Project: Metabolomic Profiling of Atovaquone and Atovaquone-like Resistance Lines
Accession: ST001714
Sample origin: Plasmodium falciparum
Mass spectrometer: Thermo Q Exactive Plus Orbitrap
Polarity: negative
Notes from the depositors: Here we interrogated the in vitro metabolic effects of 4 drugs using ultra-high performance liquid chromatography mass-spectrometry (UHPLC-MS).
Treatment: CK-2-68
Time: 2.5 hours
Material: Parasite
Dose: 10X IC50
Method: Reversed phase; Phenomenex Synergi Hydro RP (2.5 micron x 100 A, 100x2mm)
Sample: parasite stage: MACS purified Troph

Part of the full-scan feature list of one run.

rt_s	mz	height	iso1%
1140	374.245	2.7e5	27
1140	407.256	2.0e5	22
1140	372.239	1.6e5	22
1140	525.391	1.4e5	-
1140	285.219	1.3e5	-
1140	308.235	1.0e5	-
1140	343.225	9.3e4	-
1141	331.180	2.7e5	-
1141	253.145	1.9e5	-
1141	381.240	9.4e4	-
1141	522.355	2.6e5	28
1142	314.234	3.4e5	19
1142	355.224	3.1e5	18
1142	318.229	2.3e5	18
1142	526.386	1.8e5	34
1142	456.017	1.0e5	-
1143	330.229	4.7e5	-
1143	444.054	2.3e5	-
1143	341.209	9.3e4	-
1143	314.198	4.9e5	-
1143	402.007	4.6e5	-
1143	391.978	2.2e5	-
1143	352.250	2.0e5	-
1143	592.397	1.8e5	34
1143	366.229	1.6e5	20
1143	579.402	1.6e5	31
1143	460.029	1.2e5	-
1144	402.212	4.2e5	16
1144	596.428	1.5e5	39
1144	595.397	9.3e4	-
1144	309.219	4.4e5	17
1144	335.211	3.1e5	15
1144	311.975	2.4e5	-
1144	309.171	2.1e5	20
1144	401.215	2.1e5	-
1144	318.192	1.9e5	18
1144	368.245	1.8e5	-
1144	467.611	1.3e5	-
1144	378.190	1.3e5	-
1144	590.370	1.2e5	-
1144	258.207	1.2e5	-
1144	322.203	1.1e5	-
1144	264.161	1.1e5	-
1144	358.205	9.4e4	-
1145	935.226	5.2e5	51
1145	423.323	3.1e5	25
1145	371.292	3.0e5	22
1145	396.323	2.9e5	29
1145	278.176	2.6e5	20
1145	349.226	1.5e5	-
1145	346.224	1.4e5	-
1145	510.391	1.1e5	-
1145	610.444	9.6e4	-
1145	283.239	5.7e5	18
1145	645.460	3.1e5	39
1145	313.250	2.0e5	20
1145	373.312	1.5e5	-
1145	362.217	9.3e4	-
1146	374.309	5.9e5	21
1146	319.216	4.8e5	13
1146	384.243	4.8e5	19
1146	418.316	1.9e5	24
1146	459.270	1.8e5	-
1146	596.538	1.8e5	39
1146	394.294	1.8e5	-
1146	642.450	1.3e5	36
1146	508.376	1.0e5	-
1146	337.287	9.9e4	-
1146	372.220	9.9e4	-
1146	392.206	9.9e4	-
1146	659.476	9.0e4	40
1147	575.418	4.6e5	34
1147	702.518	4.1e5	44
1147	697.539	3.3e5	47
1147	411.262	1.8e5	-
1147	661.564	9.0e4	-
1148	428.313	5.9e5	24
1148	413.339	1.3e5	-
1148	373.271	4.5e5	22
1148	313.214	2.5e5	18
1148	412.271	2.3e5	22
1148	448.326	1.8e5	21
1148	480.217	1.8e5	23
1148	636.460	1.1e5	-
1148	447.330	9.3e4	-
1149	269.187	4.3e5	15
1149	318.184	3.7e5	19
1149	509.360	3.3e5	-
1149	368.292	1.9e5	21
1149	358.224	1.7e5	20
1149	329.209	1.3e5	-
1149	305.164	1.1e5	-
1149	625.434	9.2e4	47
1149	595.506	9.1e4	-
1149	726.496	1.5e5	48
1149	362.255	1.1e5	-
1150	303.229	2.2e5	-
1150	496.339	1.4e5	32
1150	656.381	1.3e5	46
1150	690.366	1.0e5	51
